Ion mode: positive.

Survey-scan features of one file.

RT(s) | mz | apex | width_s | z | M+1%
997 | 527.527 | 1.2e1 | 7 | - | -
997 | 492.452 | 1.1e1 | 5 | - | -
997 | 660.658 | 3.8e1 | 4 | - | -
997 | 672.655 | 2.9e1 | 11 | - | -
997 | 670.630 | 2.6e1 | 8 | - | -
997 | 399.303 | 1.8e1 | 9 | - | -
997 | 643.617 | 1.8e1 | 5 | - | -
997 | 537.910 | 1.3e1 | 4 | - | -
998 | 552.557 | 5.0e1 | 3 | - | -
998 | 638.660 | 4.2e1 | 16 | - | -
998 | 158.966 | 3.7e1 | 9 | - | -
998 | 549.516 | 2.3e1 | 13 | - | -
998 | 691.701 | 2.1e1 | 4 | - | -
998 | 613.538 | 1.9e1 | 4 | - | -
998 | 401.945 | 1.0e1 | 4 | - | -
999 | 443.328 | 2.2e1 | 6 | - | -
999 | 599.527 | 2.1e1 | 5 | - | -
999 | 573.504 | 1.7e1 | 5 | - | -
999 | 500.515 | 1.5e1 | 4 | - | -
999 | 355.285 | 1.3e1 | 6 | - | -
999 | 770.746 | 1.3e1 | 6 | - | -
999 | 687.647 | 1.3e1 | 7 | - | -
999 | 279.160 | 4.6e1 | 4 | - | -
999 | 652.673 | 3.8e1 | 3 | 1 | 61
999 | 520.271 | 2.9e1 | 3 | - | -
999 | 436.337 | 2.5e1 | 3 | - | -
999 | 514.531 | 1.7e1 | 4 | - | -
999 | 728.724 | 1.6e1 | 7 | - | -
999 | 509.490 | 1.2e1 | 3 | - | -
1000 | 167.035 | 4.1e1 | 4 | - | -
1000 | 538.531 | 4.1e1 | 5 | - | -
1000 | 581.581 | 2.9e1 | 3 | - | -
1000 | 556.579 | 2.3e1 | 6 | - | -
1000 | 694.729 | 1.8e1 | 7 | - | -
1000 | 494.461 | 1.6e1 | 6 | - | -
1000 | 419.321 | 1.3e1 | 4 | - | -
1000 | 304.977 | 2.6e1 | 6 | - | -
1000 | 689.667 | 1.7e1 | 3 | - | -
1000 | 587.529 | 1.5e1 | 3 | - | -
1000 | 343.982 | 1.2e1 | 3 | - | -
1000 | 365.889 | 1.1e1 | 7 | - | -
1001 | 371.317 | 3.7e1 | 4 | - | -
1001 | 215.125 | 3.4e1 | 15 | - | -
1001 | 522.497 | 2.8e1 | 7 | - | -
1001 | 666.708 | 2.7e1 | 4 | - | -
1001 | 182.193 | 2.3e1 | 3 | - | -
1001 | 675.651 | 2.1e1 | 5 | - | -
1001 | 480.450 | 1.6e1 | 5 | - | -
1001 | 662.668 | 3.7e1 | 3 | - | -
1001 | 690.689 | 2.9e1 | 3 | - | -
1001 | 551.520 | 2.8e1 | 4 | - | -
1001 | 698.677 | 2.4e1 | 7 | - | -
1001 | 217.107 | 1.6e1 | 3 | - | -
1001 | 484.490 | 1.5e1 | 3 | - | -
1002 | 552.551 | 5.3e1 | 4 | - | -
1002 | 596.603 | 5.3e1 | 6 | - | -
1002 | 558.503 | 2.2e1 | 6 | - | -
1002 | 601.553 | 2.1e1 | 5 | - | -
1002 | 535.500 | 1.9e1 | 3 | - | -
1002 | 506.461 | 1.6e1 | 3 | - | -
1002 | 610.195 | 1.5e1 | 3 | - | -
1002 | 112.090 | 1.1e1 | 5 | - | -
1002 | 158.968 | 4.4e1 | 3 | - | -
1002 | 579.565 | 3.3e1 | 4 | - | -
1002 | 663.644 | 3.1e1 | 4 | - | -
1002 | 559.493 | 2.4e1 | 16 | - | -
1002 | 569.586 | 2.4e1 | 23 | - | -
1002 | 708.737 | 2.2e1 | 7 | - | -
1002 | 383.284 | 1.7e1 | 10 | - | -
1002 | 186.150 | 1.5e1 | 5 | - | -
1002 | 170.096 | 1.1e1 | 4 | - | -
1003 | 632.610 | 5.2e1 | 5 | - | -
1003 | 540.552 | 3.7e1 | 3 | - | -
1003 | 678.697 | 3.6e1 | 5 | - | -
1003 | 548.515 | 3.2e1 | 3 | - | -
1003 | 600.558 | 2.9e1 | 6 | - | -
1003 | 679.699 | 2.7e1 | 8 | - | -
1003 | 549.507 | 2.5e1 | 6 | - | -
1003 | 542.560 | 2.0e1 | 3 | - | -
1003 | 519.468 | 1.9e1 | 5 | - | -
1003 | 575.528 | 1.8e1 | 7 | - | -
1003 | 627.545 | 1.3e1 | 4 | - | -
1003 | 685.645 | 1.1e1 | 4 | - | -
1003 | 498.894 | 1.1e1 | 6 | - | -
1003 | 171.155 | 1.1e1 | 6 | - | -
1003 | 229.142 | 4.1e1 | 21 | - | -
1003 | 574.537 | 3.4e1 | 5 | - | -
1003 | 129.988 | 3.4e1 | 12 | - | -
1003 | 581.593 | 2.9e1 | 3 | - | -
1003 | 586.531 | 2.4e1 | 12 | - | -
1003 | 714.684 | 2.0e1 | 8 | - | -
1003 | 555.561 | 1.9e1 | 5 | - | -
1003 | 682.642 | 1.7e1 | 3 | - | -
1003 | 730.715 | 1.7e1 | 7 | - | -
1003 | 571.495 | 1.4e1 | 4 | - | -
1003 | 124.090 | 1.0e1 | 6 | - | -
1004 | 427.308 | 3.4e1 | 4 | - | -
1004 | 603.565 | 3.3e1 | 12 | - | -
1004 | 607.602 | 3.1e1 | 4 | - | -
1004 | 546.492 | 2.2e1 | 3 | - | -
1004 | 601.553 | 2.1e1 | 5 | - | -
1004 | 687.679 | 1.1e1 | 5 | - | -
1004 | 273.170 | 3.9e1 | 4 | - | -
1004 | 525.523 | 2.5e1 | 6 | - | -
1004 | 572.509 | 2.3e1 | 7 | - | -
1004 | 197.974 | 1.3e1 | 4 | - | -
1005 | 538.540 | 4.6e1 | 4 | - | -
1005 | 637.655 | 2.9e1 | 5 | - | -
1005 | 597.620 | 2.6e1 | 12 | - | -
1005 | 430.913 | 2.6e1 | 4 | - | -
1005 | 494.466 | 1.8e1 | 7 | - | -
1005 | 484.482 | 1.4e1 | 6 | - | -
1005 | 102.093 | 1.3e1 | 5 | - | -
1005 | 147.935 | 1.0e1 | 4 | - | -
1005 | 624.630 | 4.6e1 | 5 | - | -
1005 | 561.512 | 2.2e1 | 4 | - | -
1006 | 590.562 | 5.4e1 | 14 | - | -
1006 | 602.566 | 4.6e1 | 5 | - | -
1006 | 506.470 | 2.0e1 | 6 | - | -
1006 | 521.489 | 1.9e1 | 7 | - | -
1006 | 487.354 | 1.7e1 | 6 | - | -
1006 | 545.480 | 1.4e1 | 8 | - | -
1006 | 537.917 | 1.4e1 | 5 | - | -
1006 | 740.702 | 1.0e1 | 3 | - | -
1006 | 642.597 | 3.1e1 | 10 | - | -
1006 | 563.531 | 2.8e1 | 16 | - | -
1006 | 508.492 | 2.2e1 | 6 | - | -
1006 | 569.469 | 1.4e1 | 5 | - | -
1007 | 646.636 | 4.6e1 | 4 | - | -
1007 | 593.585 | 3.8e1 | 4 | - | -
1007 | 649.649 | 3.1e1 | 10 | - | -
1007 | 182.191 | 3.0e1 | 6 | - | -
1007 | 560.516 | 3.0e1 | 4 | - | -
1007 | 443.335 | 2.5e1 | 10 | - | -
1007 | 496.495 | 2.3e1 | 5 | - | -
1007 | 570.600 | 2.2e1 | 4 | - | -
1007 | 716.713 | 2.0e1 | 6 | - | -
1007 | 401.938 | 2.0e1 | 11 | - | -
1007 | 726.676 | 1.8e1 | 4 | - | -
1007 | 650.648 | 5.2e1 | 4 | - | -
1007 | 690.684 | 3.2e1 | 4 | - | -
1007 | 539.545 | 3.1e1 | 7 | - | -
1007 | 628.589 | 2.9e1 | 4 | - | -
1007 | 639.658 | 2.2e1 | 7 | - | -
1007 | 564.216 | 1.2e1 | 4 | - | -
1007 | 683.634 | 1.1e1 | 6 | - | -
1007 | 124.090 | 1.1e1 | 7 | - | -
1008 | 543.118 | 4.9e1 | 5 | - | -
1008 | 562.544 | 4.3e1 | 5 | - | -
1008 | 471.331 | 2.7e1 | 9 | - | -
1008 | 508.489 | 2.5e1 | 9 | - | -
1008 | 509.496 | 1.7e1 | 5 | - | -
1008 | 653.690 | 1.7e1 | 3 | - | -
1008 | 693.705 | 1.6e1 | 5 | - | -
1008 | 515.365 | 1.6e1 | 5 | - | -
1008 | 514.519 | 1.6e1 | 4 | - | -
1008 | 616.583 | 4.5e1 | 11 | - | -
1008 | 553.553 | 4.0e1 | 12 | - | -
1008 | 609.606 | 3.8e1 | 6 | - | -
1008 | 102.128 | 3.0e1 | 14 | - | -
1008 | 518.475 | 1.9e1 | 3 | - | -
1008 | 543.457 | 1.2e1 | 6 | - | -
1009 | 660.639 | 4.8e1 | 14 | - | -
1009 | 674.659 | 3.9e1 | 5 | - | -
1009 | 688.675 | 3.2e1 | 5 | - | -
1009 | 574.542 | 2.9e1 | 6 | - | -
1009 | 645.612 | 2.6e1 | 7 | - | -
1009 | 718.722 | 2.2e1 | 13 | - | -
1009 | 359.237 | 2.2e1 | 5 | - | -
1009 | 533.492 | 1.3e1 | 7 | - | -
1009 | 585.499 | 1.2e1 | 6 | - | -
1009 | 632.620 | 4.7e1 | 5 | - | -
1009 | 540.552 | 4.0e1 | 6 | - | -
1009 | 672.643 | 4.0e1 | 8 | - | -
1009 | 700.678 | 2.4e1 | 9 | - | -
1009 | 550.190 | 2.4e1 | 3 | - | -
1009 | 527.542 | 1.8e1 | 16 | - | -
1009 | 401.942 | 1.7e1 | 6 | - | -
1009 | 728.714 | 1.7e1 | 5 | - | -
1009 | 698.664 | 1.6e1 | 3 | - | -
1009 | 627.562 | 1.5e1 | 4 | - | -
1010 | 652.680 | 4.5e1 | 20 | - | -
1010 | 607.589 | 3.8e1 | 2 | - | -
1010 | 605.584 | 3.5e1 | 12 | - | -
1010 | 523.502 | 3.1e1 | 9 | - | -
1010 | 642.588 | 2.4e1 | 5 | - | -
1010 | 394.304 | 2.1e1 | 4 | - | -
1010 | 587.535 | 2.1e1 | 4 | - | -
1010 | 559.378 | 1.8e1 | 7 | - | -
1010 | 170.098 | 1.6e1 | 4 | - | -
1010 | 197.971 | 1.3e1 | 5 | - | -
1010 | 581.579 | 3.9e1 | 11 | - | -
1010 | 674.671 | 3.5e1 | 3 | 1 | 49
1010 | 611.626 | 2.6e1 | 6 | - | -
1010 | 689.676 | 2.1e1 | 5 | - | -
1011 | 635.637 | 3.9e1 | 5 | - | -
1011 | 577.548 | 3.2e1 | 25 | - | -
1011 | 678.686 | 3.2e1 | 8 | - | -
1011 | 512.517 | 2.6e1 | 6 | - | -
1011 | 338.341 | 2.2e1 | 7 | - | -
1011 | 712.670 | 1.7e1 | 5 | - | -
1011 | 528.553 | 1.6e1 | 3 | - | -
1011 | 301.154 | 1.5e1 | 5 | - | -
1011 | 503.434 | 1.2e1 | 5 | - | -
1011 | 546.500 | 2.8e1 | 15 | - | -
1011 | 572.508 | 2.3e1 | 4 | - | -
1011 | 623.504 | 1.9e1 | 6 | - | -
1011 | 508.941 | 1.2e1 | 4 | - | -
1012 | 536.521 | 3.6e1 | 7 | - | -
1012 | 637.640 | 3.2e1 | 7 | - | -
1012 | 430.924 | 2.3e1 | 5 | - | -
1012 | 236.985 | 1.2e1 | 4 | - | -
1012 | 605.415 | 1.0e1 | 3 | - | -
1012 | 552.551 | 5.4e1 | 5 | - | -
1012 | 660.650 | 4.4e1 | 14 | - | -
1012 | 621.609 | 4.1e1 | 5 | - | -
1012 | 560.524 | 3.0e1 | 9 | - | -
1012 | 146.982 | 2.5e1 | 5 | - | -
1012 | 668.619 | 2.3e1 | 5 | - | -
1012 | 657.603 | 1.3e1 | 6 | - | -
1012 | 326.886 | 1.2e1 | 4 | - | -
1013 | 663.664 | 3.0e1 | 3 | - | -
1013 | 619.608 | 2.4e1 | 6 | - | -
1013 | 515.367 | 2.0e1 | 5 | - | -
1013 | 397.295 | 1.7e1 | 14 | - | -
1013 | 602.557 | 3.9e1 | 5 | - | -
1013 | 591.574 | 3.2e1 | 7 | - | -
1013 | 573.506 | 3.2e1 | 6 | - | -
1013 | 512.525 | 3.1e1 | 5 | - | -
1013 | 617.578 | 3.1e1 | 10 | - | -
1013 | 391.282 | 3.0e1 | 8 | - | -
1013 | 718.734 | 2.8e1 | 3 | - | -
1013 | 677.681 | 2.1e1 | 8 | - | -
1013 | 498.904 | 1.8e1 | 4 | - | -
1013 | 653.686 | 1.6e1 | 4 | - | -
1013 | 605.895 | 1.2e1 | 4 | - | -
1014 | 658.632 | 3.7e1 | 17 | - | -
1014 | 607.607 | 3.7e1 | 7 | - | -
1014 | 563.534 | 2.6e1 | 5 | - | -
1014 | 601.537 | 2.4e1 | 5 | - | -
1014 | 555.563 | 2.4e1 | 6 | - | -
1014 | 103.957 | 2.3e1 | 11 | - | -
1014 | 772.765 | 1.2e1 | 3 | - | -
1014 | 586.539 | 3.1e1 | 7 | - | -
1014 | 430.914 | 3.0e1 | 8 | - | -
1014 | 498.506 | 2.1e1 | 11 | - | -
1014 | 627.582 | 2.0e1 | 6 | - | -
1014 | 612.661 | 1.4e1 | 3 | - | -
1014 | 111.020 | 1.3e1 | 5 | - | -
1014 | 484.482 | 1.3e1 | 3 | - | -
1014 | 171.151 | 1.1e1 | 5 | - | -
1014 | 170.100 | 1.0e1 | 4 | - | -
1015 | 574.530 | 3.6e1 | 9 | - | -
1015 | 656.616 | 3.3e1 | 4 | - | -
1015 | 589.546 | 3.2e1 | 7 | - | -
1015 | 572.509 | 2.7e1 | 7 | - | -
1015 | 682.638 | 2.3e1 | 5 | - | -
1015 | 691.696 | 1.9e1 | 6 | - | -
1015 | 530.466 | 1.5e1 | 6 | - | -
1015 | 692.715 | 3.9e1 | 10 | - | -
1015 | 642.604 | 3.3e1 | 3 | - | -
1015 | 575.540 | 3.2e1 | 3 | - | -
1015 | 605.590 | 3.2e1 | 3 | - | -
1015 | 672.652 | 2.7e1 | 3 | - | -
1015 | 471.339 | 2.4e1 | 5 | - | -
1015 | 615.557 | 2.3e1 | 5 | - | -
1015 | 643.606 | 2.3e1 | 10 | - | -
1015 | 679.699 | 2.2e1 | 8 | - | -
1015 | 149.027 | 1.5e1 | 13 | - | -
1015 | 421.338 | 1.4e1 | 4 | - | -
1015 | 687.668 | 1.3e1 | 4 | - | -
1016 | 616.584 | 4.5e1 | 3 | - | -
1016 | 427.296 | 4.4e1 | 12 | - | -
1016 | 548.511 | 3.9e1 | 4 | - | -
1016 | 595.604 | 3.4e1 | 5 | - | -
1016 | 621.619 | 3.2e1 | 8 | - | -
1016 | 532.486 | 2.2e1 | 6 | - | -
1016 | 197.981 | 1.7e1 | 4 | - | -
1016 | 641.583 | 1.5e1 | 7 | - | -
1016 | 486.507 | 1.4e1 | 9 | - | -
1016 | 500.524 | 1.3e1 | 5 | - | -
1016 | 576.552 | 5.5e1 | 18 | - | -
1016 | 568.586 | 4.5e1 | 4 | - | -
1016 | 579.572 | 3.8e1 | 6 | - | -
1016 | 666.669 | 2.5e1 | 5 | - | -
1016 | 217.107 | 2.3e1 | 5 | - | -
1016 | 399.306 | 2.0e1 | 10 | - | -
1016 | 689.682 | 1.9e1 | 4 | - | -
1016 | 569.846 | 1.4e1 | 3 | - | -
1016 | 355.287 | 1.2e1 | 3 | - | -
1017 | 536.513 | 3.8e1 | 5 | - | -
1017 | 469.922 | 3.2e1 | 6 | - | -
1017 | 716.699 | 2.8e1 | 8 | - | -
1017 | 548.519 | 4.0e1 | 6 | - | -
1017 | 614.563 | 3.3e1 | 6 | - | -
1017 | 567.570 | 3.3e1 | 25 | - | -
1017 | 647.633 | 2.9e1 | 4 | - | -
1017 | 686.656 | 2.8e1 | 7 | - | -
1017 | 694.719 | 2.0e1 | 5 | - | -
1017 | 519.463 | 1.7e1 | 3 | - | -
1017 | 478.438 | 1.2e1 | 3 | - | -
1018 | 664.661 | 5.0e1 | 3 | - | -
1018 | 538.528 | 4.2e1 | 3 | - | -
1018 | 470.467 | 1.7e1 | 2 | - | -
1018 | 547.492 | 1.6e1 | 3 | - | -
1018 | 638.649 | 4.7e1 | 3 | 1 | 55
1018 | 587.526 | 2.9e1 | 6 | - | -
1018 | 571.495 | 2.0e1 | 5 | - | -
1018 | 629.582 | 1.9e1 | 4 | - | -
1018 | 170.094 | 1.6e1 | 4 | - | -
1018 | 492.436 | 1.1e1 | 4 | - | -
1019 | 273.168 | 4.1e1 | 6 | - | -
1019 | 593.404 | 3.5e1 | 8 | - | -
1019 | 617.589 | 2.5e1 | 5 | - | -
1019 | 520.495 | 2.1e1 | 2 | - | -
1019 | 613.531 | 1.6e1 | 4 | - | -
1019 | 226.186 | 3.5e1 | 3 | - | -
1019 | 697.660 | 3.2e1 | 3 | - | -
1019 | 421.330 | 1.2e1 | 3 | - | -
1019 | 315.185 | 1.1e1 | 5 | - | -
1020 | 406.326 | 5.3e1 | 3 | - | -
1020 | 621.434 | 3.4e1 | 4 | - | -
1020 | 427.289 | 3.3e1 | 4 | - | -
1020 | 651.666 | 3.1e1 | 6 | - | -
1020 | 715.689 | 2.2e1 | 9 | - | -
1020 | 707.725 | 1.5e1 | 4 | - | -
1020 | 341.363 | 4.6e1 | 3 | - | -
1020 | 313.336 | 2.2e1 | 3 | - | -
1021 | 674.659 | 4.3e1 | 10 | - | -
1021 | 672.649 | 3.6e1 | 4 | - | -
1021 | 553.551 | 3.3e1 | 3 | - | -
1021 | 399.316 | 2.2e1 | 4 | - | -
1021 | 548.511 | 3.3e1 | 4 | - | -
1021 | 575.533 | 2.3e1 | 5 | - | -
1021 | 171.146 | 1.0e1 | 5 | - | -
1022 | 102.091 | 1.8e1 | 9 | - | -
1022 | 478.427 | 1.5e1 | 6 | - | -
1022 | 543.460 | 1.3e1 | 4 | - | -
1022 | 731.753 | 1.3e1 | 5 | - | -
1022 | 773.792 | 1.3e1 | 3 | - | -
1022 | 391.282 | 3.0e1 | 4 | - | -
1022 | 577.542 | 2.8e1 | 3 | - | -
1022 | 383.279 | 1.7e1 | 8 | - | -
1022 | 603.419 | 1.2e1 | 7 | - | -
1023 | 443.325 | 3.8e1 | 4 | - | -
1023 | 526.526 | 3.7e1 | 5 | - | -
1023 | 611.637 | 2.5e1 | 8 | - | -
1023 | 102.132 | 2.3e1 | 5 | - | -
1023 | 708.743 | 2.1e1 | 4 | - | -
1023 | 519.472 | 1.6e1 | 10 | - | -
1023 | 607.483 | 1.4e1 | 5 | - | -
1023 | 259.154 | 1.3e1 | 4 | - | -
1023 | 743.723 | 1.2e1 | 8 | - | -
1023 | 462.855 | 1.0e1 | 4 | - | -
1023 | 524.518 | 4.7e1 | 16 | - | -
1023 | 215.125 | 3.1e1 | 7 | - | -
1023 | 584.603 | 2.8e1 | 4 | - | -
1023 | 597.611 | 2.3e1 | 4 | - | -
1023 | 693.719 | 2.2e1 | 7 | - | -
1023 | 547.490 | 2.0e1 | 5 | - | -
1023 | 821.555 | 1.9e1 | 3 | - | -
1023 | 685.647 | 1.6e1 | 4 | - | -
1023 | 493.443 | 1.4e1 | 6 | - | -
1023 | 634.872 | 1.2e1 | 5 | - | -
1024 | 510.505 | 4.1e1 | 7 | - | -
1024 | 631.595 | 2.6e1 | 7 | - | -
1024 | 528.547 | 2.4e1 | 15 | - | -
1024 | 573.504 | 2.4e1 | 7 | - | -
1024 | 629.598 | 2.2e1 | 4 | - | -
1024 | 570.480 | 2.1e1 | 6 | - | -
1024 | 533.478 | 1.8e1 | 9 | - | -
1024 | 513.531 | 1.2e1 | 6 | - | -
1024 | 635.626 | 4.4e1 | 4 | - | -
1024 | 526.535 | 4.3e1 | 24 | - | -
1024 | 607.589 | 3.9e1 | 4 | - | -
1024 | 560.511 | 3.3e1 | 3 | - | -
1024 | 587.536 | 2.9e1 | 7 | - | -
1024 | 645.625 | 2.3e1 | 6 | - | -
1024 | 368.387 | 2.0e1 | 4 | - | -
1024 | 626.555 | 1.9e1 | 4 | - | -
1024 | 768.728 | 1.5e1 | 6 | - | -
1025 | 672.643 | 5.2e1 | 13 | - | -
1025 | 688.674 | 4.9e1 | 4 | - | -
1025 | 674.669 | 4.4e1 | 4 | - | -
1025 | 702.697 | 4.1e1 | 3 | - | -
1025 | 665.676 | 3.1e1 | 6 | - | -
1025 | 304.978 | 2.9e1 | 12 | - | -
1025 | 730.725 | 2.7e1 | 8 | - | -
1025 | 542.563 | 2.5e1 | 5 | - | -
1025 | 587.518 | 2.5e1 | 6 | - | -
1025 | 146.979 | 2.3e1 | 7 | - | -
1025 | 680.483 | 2.2e1 | 5 | - | -
1025 | 506.476 | 2.0e1 | 5 | - | -
1025 | 519.456 | 1.4e1 | 3 | - | -
1025 | 593.585 | 5.3e1 | 15 | - | -
1025 | 859.616 | 4.7e1 | 3 | - | -
1025 | 540.550 | 4.3e1 | 11 | - | -
1025 | 551.533 | 4.2e1 | 18 | - | -
1025 | 565.549 | 4.1e1 | 8 | - | -
1025 | 686.663 | 3.6e1 | 13 | - | -
